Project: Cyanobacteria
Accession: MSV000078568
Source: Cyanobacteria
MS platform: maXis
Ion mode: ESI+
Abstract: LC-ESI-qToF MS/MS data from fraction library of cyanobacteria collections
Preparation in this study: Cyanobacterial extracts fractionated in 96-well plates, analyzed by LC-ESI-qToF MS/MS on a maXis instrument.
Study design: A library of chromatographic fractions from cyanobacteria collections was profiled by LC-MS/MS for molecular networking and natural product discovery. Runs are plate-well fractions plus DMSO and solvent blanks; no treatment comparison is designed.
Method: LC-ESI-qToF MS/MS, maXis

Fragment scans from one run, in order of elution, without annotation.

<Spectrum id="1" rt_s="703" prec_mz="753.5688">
<mass_to_charge>709.379 711.379 710.383 712.383 497.309 469.282 693.351 713.387 525.338 285.242 751.513 498.312 694.346 695.352 750.520 470.279 226.954 653.326 503.361</mass_to_charge>
<h>100 90 64 44 18 10 8 7 6 5 5 4 4 4 4 3 3 3 3</h>
</Spectrum>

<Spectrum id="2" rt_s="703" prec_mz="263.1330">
<mass_to_charge>261.133 252.870 138.132 242.879 130.088 242.042 249.114 158.968 221.118 110.022 199.135 261.085</mass_to_charge>
<h>100 17 9 9 8 8 8 8 8 7 7 5</h>
</Spectrum>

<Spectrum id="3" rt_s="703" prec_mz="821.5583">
<mass_to_charge>753.548 754.553 755.548 497.306 158.971 469.275 341.028 448.314 245.169 819.477 226.952 313.339 133.147 531.848 754.688 447.914 753.670 259.076 599.836 614.333 242.928 283.247</mass_to_charge>
<h>100 34 11 11 9 7 7 6 6 6 6 6 6 5 5 5 5 5 5 5 5 5</h>
</Spectrum>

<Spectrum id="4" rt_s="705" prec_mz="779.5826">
<mass_to_charge>497.316 777.645 498.312 522.598 226.950 494.565 495.572 777.563 711.374 469.271 221.228 475.316 567.362 371.158 775.877 187.120 362.935 500.323 438.323 523.328 766.172 283.272</mass_to_charge>
<h>100 57 52 49 45 42 40 37 37 36 35 34 34 33 31 30 30 30 29 29 29 28</h>
</Spectrum>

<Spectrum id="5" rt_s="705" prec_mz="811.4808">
<mass_to_charge>583.254 555.223 305.034 809.521 809.567 556.228 807.541 584.255 162.944 808.597 809.631 146.121 808.549 548.851 291.204 809.442 290.097 522.589 203.103 160.989 430.928 169.159</mass_to_charge>
<h>100 85 32 32 31 30 28 25 24 22 22 21 21 20 19 19 19 19 18 18 18 18</h>
</Spectrum>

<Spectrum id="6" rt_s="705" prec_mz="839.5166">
<mass_to_charge>226.952 613.482 362.925 614.482 158.964 375.249 566.901 353.267 389.947 836.652 702.859 836.444 634.878 798.314 837.566 498.902 437.303 335.261 712.468 753.650 364.886 495.557</mass_to_charge>
<h>100 79 41 32 29 25 25 22 21 21 20 19 18 18 18 18 15 15 14 14 14 14</h>
</Spectrum>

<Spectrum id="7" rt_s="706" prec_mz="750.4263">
<mass_to_charge>709.383 711.383 710.387 712.385 497.311 469.277 525.343 713.387</mass_to_charge>
<h>100 58 52 19 8 6 5 4</h>
</Spectrum>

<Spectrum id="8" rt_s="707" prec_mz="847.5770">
<mass_to_charge>779.561 780.570 844.599 523.330 844.088 781.576 239.240 801.557 784.456 345.208 524.325 524.386 640.218 118.122 282.331 778.612 384.244 497.309 844.661 313.174 520.566 681.264</mass_to_charge>
<h>100 65 23 22 21 15 15 14 12 10 10 10 10 9 9 9 8 8 8 8 8 8</h>
</Spectrum>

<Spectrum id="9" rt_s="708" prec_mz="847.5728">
<mass_to_charge>779.566 780.571 781.569 497.306 844.097 523.331 494.567 844.599 524.327 782.560 802.546 158.961 440.172 283.258 843.895 504.828 299.069 311.296 326.302 525.234 525.339 801.544</mass_to_charge>
<h>100 40 19 16 11 11 9 9 8 8 8 6 6 6 6 5 5 5 5 5 5 5</h>
</Spectrum>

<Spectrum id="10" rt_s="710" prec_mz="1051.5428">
<mass_to_charge>779.559 780.564 1005.517 781.576 523.324 802.548 801.552 753.571 880.519 401.345 476.378 781.627 503.474 158.961 564.317 660.263 201.159 446.227 654.356 522.602 627.453 985.646</mass_to_charge>
<h>100 46 22 19 17 14 13 13 11 11 11 10 10 10 10 9 9 9 9 9 8 8</h>
</Spectrum>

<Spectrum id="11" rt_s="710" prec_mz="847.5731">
<mass_to_charge>779.563 780.568 781.570 497.308 801.546 523.320 844.599 782.569 843.599 845.095</mass_to_charge>
<h>100 37 11 9 5 4 4 4 4 3</h>
</Spectrum>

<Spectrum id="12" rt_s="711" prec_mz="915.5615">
<mass_to_charge>779.562 780.565 781.572 523.312 497.303 913.679 522.594 494.572 885.547 861.469 146.116 372.216 259.082 244.114 913.573 631.511</mass_to_charge>
<h>100 40 10 6 6 6 4 4 4 4 3 3 3 3 3 3</h>
</Spectrum>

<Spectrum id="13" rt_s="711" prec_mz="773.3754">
<mass_to_charge>339.292 313.273 577.517 226.951 498.902 523.324 497.310 314.280 473.076 566.879 158.967 771.492 522.604 494.581 72.985 771.715 141.125 498.326 239.248 418.020 371.157 153.137</mass_to_charge>
<h>100 67 67 66 63 61 61 50 46 46 45 42 40 33 32 29 26 26 25 25 24 23</h>
</Spectrum>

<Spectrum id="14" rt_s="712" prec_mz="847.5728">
<mass_to_charge>779.563 780.566 781.566 497.308 782.569 523.320 563.320 801.549 498.311 844.091</mass_to_charge>
<h>100 41 14 11 8 5 4 4 3 3</h>
</Spectrum>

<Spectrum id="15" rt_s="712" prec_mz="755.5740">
<mass_to_charge>711.379 753.547 712.382 710.383 713.384 469.274 497.309 695.345 498.307 714.386 211.207 752.403 525.339 313.277 470.280 655.308 577.527 751.418 694.337 613.409 676.451 473.351</mass_to_charge>
<h>100 82 57 29 23 17 10 7 6 6 5 5 5 5 4 4 4 4 4 4 3 3</h>
</Spectrum>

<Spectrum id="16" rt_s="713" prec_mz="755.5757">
<mass_to_charge>711.380 712.381 753.546 710.383 713.383 469.277 696.350 695.340 497.304 694.349 470.276 753.660 753.414 709.380 313.274 752.391 714.386 498.298 339.288</mass_to_charge>
<h>100 46 43 36 24 14 7 6 6 5 5 4 4 4 4 3 3 3 3</h>
</Spectrum>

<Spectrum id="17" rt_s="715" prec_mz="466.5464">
<mass_to_charge>239.140 334.966 394.276 155.106 226.952 129.989 422.459 296.328 464.521 464.753 242.280</mass_to_charge>
<h>100 91 91 83 79 75 75 72 68 68 60</h>
</Spectrum>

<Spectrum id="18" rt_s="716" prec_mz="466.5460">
<mass_to_charge>192.876 218.925 243.288 180.986 237.197 220.016 464.295 239.147 464.334 360.112 415.183 227.955 226.943 242.274 351.122 464.265 115.007 266.111 464.524 464.441</mass_to_charge>
<h>100 83 81 78 78 76 76 75 71 70 70 66 64 64 64 64 59 59 58 54</h>
</Spectrum>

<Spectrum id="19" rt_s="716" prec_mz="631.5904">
<mass_to_charge>226.951 362.928 158.965 430.919 498.902 494.571 599.881 629.529 207.783 598.398 330.238 393.199 431.922 137.070 231.192 585.432 629.368 628.081 493.121 628.754 482.534 601.344</mass_to_charge>
<h>100 63 54 44 29 27 23 21 20 19 18 17 17 16 16 16 16 15 15 15 14 14</h>
</Spectrum>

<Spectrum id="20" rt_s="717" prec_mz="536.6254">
<mass_to_charge>536.618 492.544 533.340 284.298 400.906 533.483 240.268 533.809 284.335 517.559 471.340 226.949 471.829 455.777 468.244 507.810 533.561 535.079 268.298 336.958 453.821 521.764</mass_to_charge>
<h>100 15 11 9 9 9 9 9 9 8 8 8 8 8 8 8 8 8 7 7 7 7</h>
</Spectrum>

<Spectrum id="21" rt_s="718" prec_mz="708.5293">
<mass_to_charge>495.268 663.454 551.329 664.452 439.204 496.270 552.334 607.390 665.461 439.149 705.512 497.278 666.469 608.398 706.779 159.079 551.104 704.451 383.783 575.227 705.468 498.292</mass_to_charge>
<h>100 71 62 53 49 46 43 42 18 16 15 14 13 13 12 12 12 12 11 10 10 10</h>
</Spectrum>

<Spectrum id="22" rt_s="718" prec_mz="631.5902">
<mass_to_charge>362.928 226.953 158.965 430.914 629.530 363.923 498.892 629.490 628.392 463.275 629.094 294.944 321.196 567.123 598.892 243.179 563.457 629.408 575.685 317.168 585.513 148.941</mass_to_charge>
<h>100 72 61 59 49 40 38 25 23 21 21 20 20 20 19 18 18 18 17 16 16 16</h>
</Spectrum>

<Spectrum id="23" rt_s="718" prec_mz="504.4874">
<mass_to_charge>501.332 502.340 240.284 375.170 437.230 468.287 501.262 226.943 371.162 292.971 486.822 501.400 263.140 270.318 301.164 146.118 419.015 494.929 336.319 439.162 502.465 502.502</mass_to_charge>
<h>100 77 64 63 62 61 57 55 54 51 51 51 50 49 49 46 46 45 42 41 41 41</h>
</Spectrum>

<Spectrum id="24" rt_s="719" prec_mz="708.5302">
<mass_to_charge>663.452 495.267 551.329 664.453 607.387 496.271 552.330 439.205 440.209 665.456 497.274 608.391 383.146 553.337 609.389 706.484 146.123 609.426 384.143 226.955 705.515 687.805</mass_to_charge>
<h>100 76 47 45 42 36 35 30 19 10 9 9 6 6 6 5 5 5 5 4 4 4</h>
</Spectrum>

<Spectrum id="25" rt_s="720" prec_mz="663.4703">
<mass_to_charge>495.262 439.204 496.264 362.928 551.327 384.141 661.455 383.139 607.386 158.965 608.387 430.921 423.219 497.272 522.635 659.454 659.515 510.583 535.312 226.985 256.962 438.238</mass_to_charge>
<h>100 30 18 17 12 12 12 11 11 11 10 9 9 8 8 8 8 7 7 7 7 7</h>
</Spectrum>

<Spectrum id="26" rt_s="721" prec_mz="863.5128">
<mass_to_charge>861.474 583.250 226.950 605.235 607.255 201.107 794.551 728.800 270.982 861.547 831.572 131.100 592.800 692.840 752.488 171.942 481.301 132.986 204.170 203.160 329.039 203.119</mass_to_charge>
<h>100 78 69 45 40 37 36 35 29 29 28 28 28 27 27 27 27 26 25 25 25 24</h>
</Spectrum>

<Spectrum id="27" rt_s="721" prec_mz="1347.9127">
<mass_to_charge>685.433 686.436 687.436 498.906 226.953 430.920 879.442 702.863 779.553 566.886 629.481 547.157 365.212 699.464 1332.229 686.573 552.944 868.777 362.965 625.882 686.010 702.488</mass_to_charge>
<h>100 64 17 14 14 14 8 8 7 7 7 7 6 6 6 6 6 6 6 6 5 5</h>
</Spectrum>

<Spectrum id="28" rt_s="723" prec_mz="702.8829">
<mass_to_charge>430.916 226.954 158.964 663.451 362.926 439.212 566.893 495.269 551.330 498.903 699.489 631.581 420.228 698.981 685.445 431.921 700.568 160.967 566.736 287.197 551.399 632.576</mass_to_charge>
<h>100 91 48 35 34 25 22 20 20 15 14 13 12 12 11 11 11 10 10 10 9 9</h>
</Spectrum>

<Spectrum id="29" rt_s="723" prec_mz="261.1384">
<mass_to_charge>124.906 213.155 219.190 190.983 259.281 207.221</mass_to_charge>
<h>100 98 80 74 70 65</h>
</Spectrum>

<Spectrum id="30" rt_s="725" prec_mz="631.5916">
<mass_to_charge>362.925 430.915 226.953 498.901 158.964 294.936 629.519 363.934 435.918 580.900 629.423 206.011 594.484 597.165 598.395 599.373 185.132 496.999 135.053 572.243 628.365 192.790</mass_to_charge>
<h>100 96 95 33 26 18 18 17 16 16 16 15 15 14 14 14 13 13 13 12 12 12</h>
</Spectrum>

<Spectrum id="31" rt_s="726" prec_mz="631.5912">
<mass_to_charge>430.913 362.928 226.951 158.965 498.901 613.565 629.398 178.795 499.915 529.184 313.176 545.679 629.558 371.164 434.340 561.960 628.430 629.098 496.994 629.906</mass_to_charge>
<h>100 78 57 22 14 10 10 10 9 9 9 9 8 8 8 8 8 8 8 8</h>
</Spectrum>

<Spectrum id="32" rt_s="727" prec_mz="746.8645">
<mass_to_charge>709.381 710.375 711.377 226.951 744.172 494.562 653.314 744.825 173.139 315.190 530.700 472.896 273.201 676.611 744.427 290.245 583.497 676.570 678.491 262.997 269.997 665.908</mass_to_charge>
<h>100 62 17 17 12 12 12 12 10 10 10 9 9 9 9 8 8 8 8 8 8 8</h>
</Spectrum>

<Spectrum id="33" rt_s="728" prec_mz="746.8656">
<mass_to_charge>709.379 710.381 711.376 685.458 272.702 693.336 226.949 513.497 185.140 285.240 538.439 362.275 638.365 695.341 711.516 729.364 508.575 742.546 477.338 489.288 494.548 605.239</mass_to_charge>
<h>100 36 15 14 12 12 10 10 9 9 9 8 8 8 8 8 8 8 8 8 8 8</h>
</Spectrum>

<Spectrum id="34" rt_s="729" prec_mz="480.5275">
<mass_to_charge>256.267 371.160 261.787 441.285 337.087 340.361 242.278 450.222 478.520 228.233 284.291 257.270 277.182 450.061 374.162 325.107 238.106 436.480 478.333</mass_to_charge>
<h>100 84 81 66 65 62 61 61 61 59 59 57 57 57 55 54 53 47 42</h>
</Spectrum>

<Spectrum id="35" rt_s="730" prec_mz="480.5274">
<mass_to_charge>256.264 229.237 284.298 116.111 312.332 435.346 478.255 469.693 243.941 457.283 257.269 306.172 372.194 242.926 465.455 379.012 354.764 270.313 326.353 369.390 303.739 349.191</mass_to_charge>
<h>100 73 61 60 59 56 54 53 51 48 47 47 47 46 45 44 41 40 40 40 39 39</h>
</Spectrum>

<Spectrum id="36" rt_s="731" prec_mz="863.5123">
<mass_to_charge>583.256 861.481 607.249 584.259 242.926 362.927 522.605 430.916 859.723 226.953 357.148 145.067 301.220 269.257 861.541 262.161 722.970 158.968 197.106 243.941 813.472 255.235</mass_to_charge>
<h>100 76 74 72 57 52 52 45 45 44 40 38 38 35 35 34 33 32 32 32 31 30</h>
</Spectrum>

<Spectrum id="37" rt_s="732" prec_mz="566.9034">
<mass_to_charge>226.953 362.927 430.913 294.941 158.966 565.253 522.555 523.576 520.591 295.941 344.310 203.971 494.566 533.340 322.242 564.860 507.612 227.949 455.509 564.616 240.901 563.870</mass_to_charge>
<h>100 79 77 53 46 13 11 11 11 10 10 9 9 9 9 9 8 8 8 8 8 8</h>
</Spectrum>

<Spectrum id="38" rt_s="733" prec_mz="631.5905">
<mass_to_charge>430.913 226.951 362.927 158.965 629.368 335.265 629.488 627.767 125.061 228.138 628.430 372.166 405.072 605.944 147.120 629.962 137.107 509.587 478.047 613.558 358.781 567.882</mass_to_charge>
<h>100 91 76 53 50 19 19 19 16 16 16 15 15 15 15 15 14 14 14 14 13 13</h>
</Spectrum>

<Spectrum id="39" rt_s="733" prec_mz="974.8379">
<mass_to_charge>494.564 226.953 362.929 495.567 566.889 838.839 430.914 702.862 811.466 703.870 770.859 634.862 907.867 158.967 538.296 437.146 130.161 971.522 379.921 840.642 489.200 305.151</mass_to_charge>
<h>100 92 52 40 36 27 24 19 18 16 14 13 13 12 11 11 11 11 10 10 10 10</h>
</Spectrum>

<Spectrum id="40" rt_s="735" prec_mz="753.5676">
<mass_to_charge>709.377 712.378 685.436 710.388 711.385 686.453 226.950 497.308 495.575 173.154 713.376 447.910 218.116 272.252 140.141 693.335 146.119 523.643 710.473 158.973 425.011 585.466</mass_to_charge>
<h>100 80 73 73 73 40 39 36 35 32 31 29 28 28 27 26 26 25 25 25 25 25</h>
</Spectrum>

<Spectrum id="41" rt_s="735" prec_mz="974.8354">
<mass_to_charge>494.566 495.566 362.927 226.952 838.836 430.918 498.902 906.827 811.458 227.953 972.675 566.889 634.882 311.279 496.564 840.662 972.472 497.585 720.787 559.426 940.841 821.599</mass_to_charge>
<h>100 52 26 22 21 19 17 15 12 11 10 10 10 9 9 9 8 8 7 7 7 7</h>
</Spectrum>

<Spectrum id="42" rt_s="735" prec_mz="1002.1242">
<mass_to_charge>522.599 523.603 226.951 863.494 158.966 813.469 494.562 294.938 362.925 524.606 811.489 812.465 999.644 865.504 753.556 335.236 508.582 932.540 614.374 864.502 780.569 931.474</mass_to_charge>
<h>100 46 26 18 16 14 14 13 12 12 12 12 10 10 9 9 8 8 8 8 8 7</h>
</Spectrum>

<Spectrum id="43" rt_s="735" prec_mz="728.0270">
<mass_to_charge>685.435 686.438 687.443 703.438 688.443 216.925 320.860 226.953 726.463</mass_to_charge>
<h>100 48 14 4 4 4 3 3 3</h>
</Spectrum>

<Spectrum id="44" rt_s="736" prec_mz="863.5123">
<mass_to_charge>583.256 226.952 607.250 861.472 430.918 584.253 362.925 861.740 201.142 243.176 660.805 319.241 419.287 836.631 325.209 605.228 644.164 366.384 388.839 158.965 588.366 147.120</mass_to_charge>
<h>100 66 59 49 42 42 38 35 34 34 30 27 27 27 26 26 26 26 26 25 25 24</h>
</Spectrum>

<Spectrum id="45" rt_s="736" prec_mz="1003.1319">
<mass_to_charge>522.596 523.599 864.500 226.955 524.600 494.570 865.496 634.873 522.677 999.632 811.465 863.485 294.944 1000.662 312.884 389.106 442.221 498.914 998.669 198.053 339.218 466.505</mass_to_charge>
<h>100 63 26 24 22 18 13 12 11 11 10 10 10 10 9 9 9 9 9 9 9 9</h>
</Spectrum>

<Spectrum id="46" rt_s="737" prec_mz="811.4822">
<mass_to_charge>555.220 146.119 583.250 556.225 270.983 362.922 557.215 809.525 584.252 329.033 301.204 226.961 537.913 809.653 301.152 116.098 449.768 107.006 585.249 808.757 134.086 272.975</mass_to_charge>
<h>100 92 49 36 22 21 20 18 17 16 16 15 15 15 12 11 11 11 11 11 10 10</h>
</Spectrum>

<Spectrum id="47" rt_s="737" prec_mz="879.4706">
<mass_to_charge>811.459 812.461 813.462 583.256 226.952 200.953 555.217 748.205 556.226 877.697 214.196 558.218 584.255 261.164 294.935 357.150 728.487 207.097 362.934 217.059 276.205 678.464</mass_to_charge>
<h>100 60 25 24 20 17 14 12 12 11 11 11 11 9 9 9 9 8 8 8 8 8</h>
</Spectrum>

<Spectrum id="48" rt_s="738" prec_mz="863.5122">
<mass_to_charge>158.967 226.951 583.250 607.253 861.466 608.291 859.644 860.659 481.314 681.905 327.229 216.921 291.147 566.884 270.980 584.275 676.522 730.793 686.474 202.156 213.119 853.444</mass_to_charge>
<h>100 70 55 50 49 48 47 46 44 40 39 38 38 38 37 37 37 37 36 35 34 34</h>
</Spectrum>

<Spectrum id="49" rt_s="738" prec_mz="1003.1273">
<mass_to_charge>522.596 523.601 226.949 494.565 524.605 811.457 362.924 999.462 865.502 525.612 838.837 566.895 549.249 887.296 977.359 148.089 345.203 480.031 1000.464 788.833 292.909 294.958</mass_to_charge>
<h>100 65 26 24 16 13 12 11 11 10 10 9 9 8 7 7 7 7 7 6 6 6</h>
</Spectrum>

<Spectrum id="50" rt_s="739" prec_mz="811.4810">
<mass_to_charge>146.119 583.250 555.223 584.253 556.223 226.953 809.561 200.951 288.995 430.928 230.994 270.986 773.226 807.542 607.915 809.354 808.576 446.803 301.211 329.033 601.340 739.708</mass_to_charge>
<h>100 77 74 41 24 23 13 12 11 11 10 10 10 10 10 8 8 8 7 7 7 7</h>
</Spectrum>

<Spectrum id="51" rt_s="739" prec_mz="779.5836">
<mass_to_charge>497.313 775.880 777.573 523.323 777.539 430.918 522.601 263.147 226.950 499.344 243.093 498.122 641.895 373.142 778.031 645.924 573.868 645.424 721.904 524.326 777.964 239.233</mass_to_charge>
<h>100 80 52 49 48 39 38 33 30 28 27 26 26 26 26 25 25 25 25 24 24 24</h>
</Spectrum>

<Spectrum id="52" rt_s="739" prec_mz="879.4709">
<mass_to_charge>811.462 812.466 813.467 555.228 226.954 583.250 362.930 877.667 522.599 200.951 813.548 175.037 345.016 174.940 809.677 611.901 843.600 313.283 410.439 198.973 269.956 568.902</mass_to_charge>
<h>100 32 18 16 15 14 12 11 9 8 8 7 7 7 7 7 6 6 6 6 6 6</h>
</Spectrum>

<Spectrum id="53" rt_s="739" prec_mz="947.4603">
<mass_to_charge>811.463 812.462 466.536 901.416 158.963 555.260 226.954 879.459 880.452 583.262 770.871 902.435 811.590 430.933 751.427 864.498 135.000 151.828 641.356 464.433 467.457 619.311</mass_to_charge>
<h>100 49 31 22 22 18 15 15 14 14 12 12 12 11 11 11 10 10 10 10 10 10</h>
</Spectrum>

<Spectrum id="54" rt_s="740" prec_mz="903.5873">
<mass_to_charge>226.954 362.927 837.474 520.250 838.479 634.879 702.863 505.223 430.917 770.853 548.287 227.954 460.226 158.961 566.898 506.225 885.562 522.599 519.253 900.763 241.179 245.104</mass_to_charge>
<h>100 46 33 22 21 21 18 18 17 16 14 14 14 13 13 12 12 11 10 10 10 10</h>
</Spectrum>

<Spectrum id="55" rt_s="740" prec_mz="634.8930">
<mass_to_charge>362.929 226.954 430.917 632.585 631.576 158.964 294.938 431.926 631.444 482.529 569.345 566.892 618.579 153.061 536.594 589.412 383.348 302.250 230.933 494.573 498.901 154.139</mass_to_charge>
<h>100 69 64 59 49 42 21 16 16 15 13 12 11 11 11 11 11 10 10 10 10 10</h>
</Spectrum>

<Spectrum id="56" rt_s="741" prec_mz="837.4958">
<mass_to_charge>226.954 702.869 362.930 566.896 634.881 158.964 294.943 498.915 430.915 583.255 173.078 522.597 584.253 581.241 703.928 568.913 489.814 705.866 508.597 320.855 228.960 582.226</mass_to_charge>
<h>100 53 47 39 33 28 27 25 23 23 22 17 15 12 12 12 12 11 11 11 10 10</h>
</Spectrum>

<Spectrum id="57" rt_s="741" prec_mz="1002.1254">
<mass_to_charge>522.599 523.601 226.954 863.487 494.570 864.484 495.570 999.458 430.925 702.863 610.884 998.672 865.494 524.610 525.606 345.020 949.149 135.005 440.380 659.570 838.849 839.861</mass_to_charge>
<h>100 50 28 15 13 12 9 9 8 8 8 8 7 7 7 7 7 7 7 7 7 7</h>
</Spectrum>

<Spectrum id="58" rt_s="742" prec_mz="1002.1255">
<mass_to_charge>522.598 523.599 863.491 494.564 226.953 495.569 864.482 387.203 583.253 898.089 997.629 1000.444 999.443 607.244 323.121 837.464 703.894 999.671 338.110 466.534 974.819 566.907</mass_to_charge>
<h>100 51 20 17 16 15 13 9 9 9 9 9 8 8 8 8 8 7 7 7 7 7</h>
</Spectrum>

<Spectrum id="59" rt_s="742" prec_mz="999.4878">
<mass_to_charge>522.600 863.500 494.564 523.603 864.492 362.928 226.952 996.629 495.564 496.580 867.500 931.482 430.911 467.512 335.142 212.203 385.297 863.159 865.495 996.725 336.214 490.165</mass_to_charge>
<h>100 45 36 31 26 25 20 18 16 13 12 11 11 10 10 9 9 9 9 9 8 8</h>
</Spectrum>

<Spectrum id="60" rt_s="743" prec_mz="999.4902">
<mass_to_charge>522.600 494.566 523.600 226.950 863.498 456.836 495.569 865.494 995.638 362.928 242.963 483.436 524.615 966.037 363.129 615.485 973.659 997.656 598.888 996.630 586.926 388.852</mass_to_charge>
<h>100 54 44 27 22 20 17 17 16 15 12 11 10 10 10 10 10 10 10 10 9 9</h>
</Spectrum>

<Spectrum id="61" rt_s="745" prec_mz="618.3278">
<mass_to_charge>315.058 521.227 333.068 577.287 317.056 523.223 578.287 335.067 579.285 580.292 522.229 316.060 334.069 524.224 564.250 237.106 158.962 226.954 318.062 518.452 583.912 299.029</mass_to_charge>
<h>100 63 50 46 36 30 28 28 20 15 15 14 14 9 8 7 7 6 5 5 5 5</h>
</Spectrum>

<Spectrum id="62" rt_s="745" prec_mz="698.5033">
<mass_to_charge>226.952 362.928 430.916 566.886 311.300 498.899 158.964 294.946 629.399 695.471 691.862 360.339 634.883 363.936 465.261 435.969 480.914 509.489 534.352 156.960 264.941 486.432</mass_to_charge>
<h>100 27 27 27 17 16 10 10 10 8 8 8 8 7 7 7 7 7 7 7 7 7</h>
</Spectrum>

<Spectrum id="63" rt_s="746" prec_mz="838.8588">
<mass_to_charge>226.953 566.890 702.863 430.910 362.930 615.501 770.843 158.964 498.905 635.900 584.256 581.236 227.955 313.265 585.244 634.882 337.276 175.122 616.498 228.962 505.334 217.092</mass_to_charge>
<h>100 72 34 28 26 17 16 15 13 12 11 11 11 11 10 9 9 9 8 8 8 8</h>
</Spectrum>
